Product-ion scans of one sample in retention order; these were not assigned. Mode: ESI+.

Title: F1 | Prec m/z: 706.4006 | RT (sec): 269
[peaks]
	88.113=100
	102.129=73
	184.074=80
	185.080=24
	414.301=24
	415.305=47
	495.435=28
	605.320=40
	607.332=21
	621.397=46
	643.427=39
	644.210=18
	644.249=21
	644.335=25
	646.120=21
	646.162=61
	646.197=28
	671.515=26
	671.550=21
	688.531=18
	689.479=23
	689.544=44

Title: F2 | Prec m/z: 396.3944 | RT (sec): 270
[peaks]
	59.063=100
	338.340=7
	379.304=4
	379.356=5
	396.395=84

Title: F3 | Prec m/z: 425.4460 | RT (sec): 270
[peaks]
	88.113=100
	425.447=27

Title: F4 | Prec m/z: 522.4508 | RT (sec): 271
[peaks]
	88.114=100
	132.140=65
	165.092=8
	239.143=8
	313.881=17
	341.025=24
	416.271=10
	419.368=16
	427.362=21
	435.215=7
	435.256=8
	435.283=6
	445.355=36
	462.350=28
	469.377=6
	469.394=13
	487.373=71
	487.394=13
	487.410=17
	505.312=7
	505.445=32
	505.462=13

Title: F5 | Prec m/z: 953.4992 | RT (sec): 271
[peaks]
	616.176=100
	893.404=7
	893.615=4
	897.219=6
	897.245=3
	953.495=45

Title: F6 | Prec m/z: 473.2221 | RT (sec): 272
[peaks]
	147.020=18
	147.117=4
	165.031=8
	210.992=5
	229.002=8
	305.034=9
	361.096=19
	417.158=100
	473.221=45

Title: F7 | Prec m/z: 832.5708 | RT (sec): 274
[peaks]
	184.072=6
	219.174=2
	231.171=2
	262.252=3
	413.265=7
	414.271=6
	441.299=6
	442.298=5
	485.214=1
	490.459=11
	508.479=2
	541.277=2
	590.250=2
	647.312=3
	652.517=2
	703.380=8
	747.475=2
	759.443=1
	779.533=2
	814.566=13
	815.507=2
	832.581=100

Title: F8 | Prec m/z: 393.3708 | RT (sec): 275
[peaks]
	71.088=5
	109.103=6
	113.135=3
	149.023=100
	150.027=91
	151.028=60
	167.034=9
	168.038=11
	169.042=8
	280.166=10
	281.167=9
	310.153=3
	393.376=16

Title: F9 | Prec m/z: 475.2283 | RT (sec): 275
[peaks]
	147.019=8
	148.023=4
	335.178=3
	362.097=4
	363.099=8
	417.163=8
	418.162=27
	419.164=100
	475.226=73

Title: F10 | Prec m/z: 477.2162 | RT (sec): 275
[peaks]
	159.080=3
	193.041=3
	213.163=5
	215.142=13
	223.051=20
	243.174=6
	271.206=23
	279.114=35
	305.034=20
	335.177=65
	361.096=46
	417.158=100
	477.215=8

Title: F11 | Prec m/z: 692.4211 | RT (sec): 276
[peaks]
	88.115=9
	184.074=2
	219.070=2
	328.940=1
	414.262=1
	605.311=15
	629.452=1
	629.479=2
	632.157=3
	632.190=4
	692.421=100

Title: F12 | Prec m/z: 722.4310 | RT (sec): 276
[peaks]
	102.129=34
	621.309=12
	722.428=100

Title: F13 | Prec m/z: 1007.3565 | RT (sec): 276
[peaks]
	479.081=2
	616.162=2
	617.174=3
	643.296=1
	895.222=32
	951.293=20
	1007.358=100

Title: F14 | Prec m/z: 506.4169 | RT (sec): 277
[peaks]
	88.113=90
	147.023=7
	171.136=4
	321.011=22
	321.117=7
	377.100=17
	377.193=3
	433.138=4
	433.154=16
	446.374=6
	489.232=10
	489.242=6
	489.317=24
	489.431=3
	506.419=100

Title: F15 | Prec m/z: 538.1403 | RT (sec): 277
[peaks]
	147.065=7
	207.032=23
	223.063=54
	265.021=4
	281.050=100
	297.081=17
	299.060=13
	326.961=7
	341.019=5
	400.985=6
	401.000=4
	415.032=9
	415.051=4
	489.052=3
	503.107=24
	521.119=93
	521.374=4
	538.145=56

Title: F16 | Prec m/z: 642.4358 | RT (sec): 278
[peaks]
	511.185=3
	512.190=10
	513.197=11
	568.258=5
	569.257=12
	624.310=4
	625.320=100
	625.408=5
	642.436=3

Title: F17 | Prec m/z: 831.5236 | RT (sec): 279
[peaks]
	184.073=8
	210.162=4
	211.153=5
	219.177=11
	378.164=4
	484.213=7
	540.264=6
	554.524=5
	572.523=13
	590.246=5
	621.304=7
	643.295=9
	646.310=14
	702.371=36
	734.564=8
	734.609=4
	758.425=10
	758.452=6
	813.583=7
	814.503=7
	814.533=10
	831.534=100

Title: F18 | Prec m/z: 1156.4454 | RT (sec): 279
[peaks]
	536.379=10
	536.403=8
	536.475=21
	621.294=2
	621.310=10
	638.336=12
	643.286=15
	644.269=6
	661.513=7
	802.302=2
	1100.335=9
	1100.384=12
	1156.431=43
	1156.457=100

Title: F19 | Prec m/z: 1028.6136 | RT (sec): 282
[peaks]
	509.184=5
	565.246=9
	621.308=100
	638.335=36
	1028.606=12

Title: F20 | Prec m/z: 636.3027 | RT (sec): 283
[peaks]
	335.182=8
	337.153=38
	565.221=15
	619.276=100
	619.302=28
	619.329=32
	619.412=21
	621.297=11
	621.310=40
	621.335=21
	636.303=50

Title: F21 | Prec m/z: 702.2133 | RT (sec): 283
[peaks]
	184.074=3
	207.032=7
	223.063=26
	266.999=20
	281.051=31
	297.082=18
	315.092=6
	341.017=47
	355.070=99
	371.100=99
	429.088=78
	445.119=74
	463.129=4
	503.106=4
	519.136=7
	644.293=5
	651.141=4
	667.174=26
	685.182=5
	702.209=100

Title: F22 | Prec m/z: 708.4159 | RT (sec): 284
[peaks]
	88.113=54
	706.150=5
	708.410=100

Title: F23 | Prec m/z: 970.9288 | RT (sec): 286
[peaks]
	350.342=100
	391.283=6
	621.300=18
	621.317=10
	638.328=17
	645.304=4
	798.019=22
	908.916=9

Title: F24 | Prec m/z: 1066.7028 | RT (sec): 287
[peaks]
	165.091=15
	428.364=1
	429.373=27
	445.393=2
	446.395=3
	1049.668=30
	1066.700=100

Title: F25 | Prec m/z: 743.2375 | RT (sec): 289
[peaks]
	59.064=4
	123.093=9
	184.073=6
	353.367=4
	413.259=7
	560.499=5
	595.168=7
	616.170=7
	621.408=2
	623.432=4
	627.167=2
	639.161=29
	639.290=6
	643.284=7
	657.164=2
	683.272=3
	683.478=2
	684.461=5
	684.494=6
	699.224=3
	726.501=2
	743.241=100

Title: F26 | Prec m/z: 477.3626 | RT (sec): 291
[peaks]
	59.063=100
	213.164=6
	215.142=9
	223.051=11
	239.139=5
	271.206=14
	279.116=21
	305.034=7
	335.178=41
	361.095=22
	389.342=8
	394.221=10
	405.230=5
	417.158=84
	417.336=7
	417.352=6
	435.346=10
	441.382=6
	445.368=26
	459.390=7
	460.276=6
	460.382=8

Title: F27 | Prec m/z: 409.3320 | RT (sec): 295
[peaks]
	57.073=3
	71.086=5
	113.133=4
	149.023=100
	150.027=44
	151.073=4
	165.090=6
	167.032=16
	168.038=7
	177.090=5
	179.110=4
	191.106=5
	251.160=3
	265.175=4
	279.159=5
	279.191=4
	280.163=12
	307.233=5
	322.171=4
	392.288=88
	409.330=46

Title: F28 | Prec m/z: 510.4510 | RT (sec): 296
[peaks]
	88.113=74
	102.129=3
	123.117=3
	184.074=9
	191.177=2
	193.197=4
	269.242=3
	457.448=8
	469.390=32
	475.449=8
	493.436=8
	493.458=17
	493.482=6
	510.454=100

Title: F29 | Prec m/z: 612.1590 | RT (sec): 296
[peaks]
	166.093=13
	207.034=9
	223.068=25
	267.011=19
	281.049=80
	297.082=61
	355.066=87
	371.098=36
	400.970=20
	427.867=5
	431.394=10
	432.388=6
	432.408=8
	433.398=30
	487.055=13
	489.069=14
	499.114=11
	571.291=43
	595.133=42
	595.346=9
	595.452=16
	612.168=100

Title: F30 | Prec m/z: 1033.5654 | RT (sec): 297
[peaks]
	413.266=36
	643.293=64
	1033.562=100

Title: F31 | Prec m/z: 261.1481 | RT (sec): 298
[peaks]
	88.113=3
	98.977=100
	99.980=10
	140.001=44
	140.997=11
	141.009=27
	159.002=8
	159.033=47
	160.037=37
	178.096=4
	200.065=9
	200.979=5
	201.025=21
	201.058=60
	201.100=9
	219.915=19
	244.121=10

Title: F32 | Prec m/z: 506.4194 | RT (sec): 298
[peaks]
	74.098=5
	88.113=72
	116.108=4
	116.145=5
	139.068=3
	433.273=3
	445.363=2
	446.370=23
	447.406=5
	448.416=7
	489.338=10
	489.442=3
	506.422=100

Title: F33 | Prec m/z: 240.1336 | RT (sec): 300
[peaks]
	59.053=2
	84.082=6
	85.042=24
	99.049=4
	111.057=3
	115.013=2
	127.087=66
	138.966=3
	149.020=4
	153.101=3
	155.117=4
	157.095=2
	164.075=4
	180.979=2
	198.088=4
	198.120=8
	223.095=4
	223.126=6
	223.149=3
	240.135=100

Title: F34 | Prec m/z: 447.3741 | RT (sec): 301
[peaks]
	139.074=3
	140.079=3
	164.107=3
	165.090=53
	166.095=23
	202.121=3
	290.280=4
	309.306=6
	348.331=4
	357.256=6
	429.392=100
	430.379=33

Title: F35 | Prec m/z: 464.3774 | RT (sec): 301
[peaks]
	73.077=1
	74.098=35
	88.118=8
	127.088=2
	149.056=3
	165.055=3
	177.090=6
	193.100=3
	263.220=2
	417.320=17
	419.313=6
	428.359=1
	429.380=15
	446.369=9
	447.107=13
	447.340=6
	447.367=3
	464.372=100

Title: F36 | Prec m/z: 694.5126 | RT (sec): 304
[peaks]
	86.097=1
	184.074=1
	280.266=1
	346.010=1
	448.783=2
	474.464=6
	492.479=7
	579.531=20
	602.977=1
	624.407=1
	628.407=2
	654.408=3
	664.983=6
	692.301=1
	694.513=100

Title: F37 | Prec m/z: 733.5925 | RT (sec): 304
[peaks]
	184.073=27
	675.544=100
	733.590=23

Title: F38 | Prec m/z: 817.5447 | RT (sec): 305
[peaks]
	163.111=6
	219.173=10
	526.284=3
	576.266=22
	632.331=35
	688.394=73
	713.494=4
	744.455=20
	800.515=7
	817.547=100

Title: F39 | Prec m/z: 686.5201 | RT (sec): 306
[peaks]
	184.074=38
	391.282=3
	514.453=18
	517.354=4
	535.349=4
	638.446=32
	644.302=3
	645.292=11
	669.380=4
	669.479=5
	669.504=3
	675.543=100
	686.529=57

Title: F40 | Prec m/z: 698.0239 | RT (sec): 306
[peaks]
	514.461=49
	515.465=32
	521.141=11
	594.170=17
	638.159=100
	638.451=60
	639.452=57
	656.162=7
	698.026=13

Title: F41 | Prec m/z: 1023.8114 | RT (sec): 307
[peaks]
	263.259=8
	501.493=8
	518.489=35
	519.497=69
	536.508=12
	537.504=14
	633.487=17
	638.446=7
	681.565=9
	697.524=22
	697.549=13
	843.605=20
	856.576=14
	857.560=9
	859.646=5
	861.604=6
	901.532=15
	961.580=8
	963.514=11
	1003.337=6
	1005.651=100
	1023.810=20

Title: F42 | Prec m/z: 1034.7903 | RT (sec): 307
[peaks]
	104.107=4
	413.265=56
	414.269=25
	602.482=4
	616.158=8
	643.280=66
	643.346=5
	644.294=100
	644.347=5
	644.514=5
	697.516=18
	698.523=19
	700.498=5
	837.461=5
	856.598=5
	910.439=5
	972.530=4
	974.514=13
	1003.958=6
	1004.898=11
	1017.746=4
	1034.797=18

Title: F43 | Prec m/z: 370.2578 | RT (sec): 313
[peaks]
	86.097=1
	88.112=4
	118.920=3
	136.932=2
	162.946=24
	173.127=1
	180.951=1
	184.071=2
	222.024=4
	239.137=2
	240.020=1
	262.255=10
	294.204=1
	325.293=1
	335.330=2
	353.342=7
	361.252=22
	361.750=2
	370.258=100

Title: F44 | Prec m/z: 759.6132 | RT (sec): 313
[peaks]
	184.074=24
	701.557=100
	759.609=20

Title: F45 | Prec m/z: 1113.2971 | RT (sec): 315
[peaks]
	540.477=4
	664.466=10
	723.539=61
	724.546=13
	802.497=7
	1082.302=19
	1082.801=2
	1113.298=100

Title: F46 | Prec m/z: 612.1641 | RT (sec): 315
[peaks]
	207.033=13
	223.064=27
	267.000=7
	281.052=100
	297.083=62
	299.062=9
	355.071=93
	371.101=5
	373.081=9
	595.139=28
	612.163=96

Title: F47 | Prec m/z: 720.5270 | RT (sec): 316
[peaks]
	184.073=5
	500.482=6
	518.491=5
	616.172=4
	621.346=100
	690.991=4
	720.532=90

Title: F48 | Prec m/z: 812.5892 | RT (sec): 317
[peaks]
	184.074=14
	727.511=14
	754.536=100
	812.587=64

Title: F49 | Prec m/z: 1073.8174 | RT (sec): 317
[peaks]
	453.332=5
	540.489=3
	643.307=3
	643.330=8
	664.468=11
	699.534=4
	707.572=4
	723.540=100
	724.546=13
	1073.806=91

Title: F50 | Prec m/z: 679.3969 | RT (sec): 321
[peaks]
	59.063=28
	125.000=4
	184.073=100
	185.075=33
	186.078=19
	618.168=11
	619.186=35
	621.349=23
	661.555=8
	677.234=7
	677.370=4

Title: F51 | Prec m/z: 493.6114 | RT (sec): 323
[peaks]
	88.115=3
	101.116=8
	102.129=100
	103.088=11
	103.132=29
	364.172=12
	392.301=3
	429.381=4
	430.379=48
	445.354=10
	445.372=18
	448.361=14
	475.409=3
	476.284=3
	476.307=18

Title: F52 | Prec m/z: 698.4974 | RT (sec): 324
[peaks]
	117.071=1
	119.087=7
	129.052=1
	135.080=1
	184.064=1
	385.292=2
	413.322=2
	515.351=1
	515.471=1
	519.364=1
	521.147=1
	533.362=4
	579.123=3
	594.168=4
	638.153=19
	653.444=23
	656.181=2
	663.224=2
	681.461=1
	695.561=1
	696.278=1
	698.495=100

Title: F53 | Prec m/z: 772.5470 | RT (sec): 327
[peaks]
	184.073=11
	496.338=1
	653.457=1
	653.477=1
	711.521=1
	711.559=1
	712.540=11
	742.477=1
	772.544=100

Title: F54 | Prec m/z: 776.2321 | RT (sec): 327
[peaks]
	147.065=3
	207.032=4
	221.084=4
	223.064=17
	267.000=15
	281.052=43
	297.083=17
	341.018=35
	355.070=79
	371.102=99
	389.112=8
	415.038=8
	429.089=57
	445.120=59
	503.108=40
	519.139=15
	593.454=11
	717.448=11
	725.162=3
	741.195=43
	776.230=100

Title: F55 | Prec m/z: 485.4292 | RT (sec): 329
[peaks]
	59.063=24
	88.114=1
	265.268=4
	450.443=5
	467.353=14
	467.463=10
	485.425=100

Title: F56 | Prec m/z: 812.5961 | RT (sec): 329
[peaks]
	184.073=12
	627.529=3
	752.519=3
	754.535=100
	812.588=32

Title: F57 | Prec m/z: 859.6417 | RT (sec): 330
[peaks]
	413.267=100
	469.327=16
	469.360=13
	599.499=4
	777.518=7

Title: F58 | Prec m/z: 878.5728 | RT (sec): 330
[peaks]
	184.072=4
	601.517=100
	861.544=18
	878.566=63

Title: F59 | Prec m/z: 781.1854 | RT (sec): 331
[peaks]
	184.074=54
	185.077=7
	357.071=2
	358.069=2
	373.100=3
	374.100=2
	746.191=4
	781.192=100

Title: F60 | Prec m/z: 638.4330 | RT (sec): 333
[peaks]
	88.113=26
	279.113=2
	335.177=2
	453.121=3
	509.183=11
	565.249=8
	621.309=52
	638.431=100

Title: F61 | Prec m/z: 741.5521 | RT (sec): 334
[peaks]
	184.072=1
	351.346=1
	558.487=11
	682.477=18
	741.546=100

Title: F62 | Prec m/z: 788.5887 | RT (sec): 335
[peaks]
	184.073=19
	701.558=4
	730.535=100

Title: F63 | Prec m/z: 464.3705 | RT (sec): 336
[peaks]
	71.089=5
	74.099=65
	84.083=2
	85.106=3
	88.110=5
	99.114=2
	141.161=4
	149.025=18
	149.044=3
	165.089=5
	167.037=4
	307.194=5
	381.217=2
	405.356=16
	417.314=13
	429.372=63
	446.377=5
	447.112=4
	447.348=61
	447.424=5
	464.373=100

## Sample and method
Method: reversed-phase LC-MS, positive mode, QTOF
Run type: pooled QC
Study: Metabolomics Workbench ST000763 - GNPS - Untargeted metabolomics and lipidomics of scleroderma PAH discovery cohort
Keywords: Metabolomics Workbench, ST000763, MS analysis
